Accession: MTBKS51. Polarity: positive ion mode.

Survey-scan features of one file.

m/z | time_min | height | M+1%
361.086 | 4.26 | 1.2e2 | 23
376.041 | 4.26 | 1.1e2 | -
669.199 | 4.26 | 1.1e2 | 28
991.319 | 4.26 | 1.0e2 | -
1020.267 | 4.26 | 8.7e1 | -
418.065 | 4.26 | 6.3e1 | -
301.969 | 4.26 | 4.9e1 | -
109.029 | 4.27 | 6.0e1 | -
273.018 | 4.27 | 4.7e1 | -
105.018 | 4.27 | 4.5e1 | -
1010.135 | 4.27 | 3.7e1 | -
449.101 | 4.29 | 1.2e2 | -
1361.340 | 4.29 | 5.8e1 | -
519.183 | 4.30 | 6.7e1 | -
141.963 | 4.30 | 5.9e1 | -
154.991 | 4.30 | 3.6e1 | -
772.244 | 4.35 | 1.3e2 | -
741.196 | 4.35 | 6.8e1 | 43
793.172 | 4.35 | 4.4e1 | -
809.146 | 4.36 | 3.9e1 | -
737.206 | 4.36 | 3.9e1 | -
409.181 | 4.36 | 4.5e1 | -
207.140 | 4.37 | 1.0e2 | -
369.188 | 4.37 | 9.3e1 | -
189.128 | 4.37 | 5.2e1 | -
109.066 | 4.37 | 4.6e1 | -
315.134 | 4.37 | 4.5e1 | -
425.151 | 4.37 | 4.3e1 | -
351.179 | 4.37 | 4.1e1 | -
520.319 | 4.38 | 7.5e1 | -
130.010 | 4.38 | 6.7e1 | -
151.077 | 4.38 | 4.8e1 | -
102.014 | 4.39 | 5.7e1 | -
158.004 | 4.40 | 1.1e2 | -
443.290 | 4.40 | 1.0e2 | -
512.197 | 4.41 | 9.8e1 | -
536.983 | 4.42 | 5.0e1 | -
535.992 | 4.43 | 1.3e2 | -
455.026 | 4.44 | 1.2e2 | -
421.010 | 4.44 | 9.0e1 | -
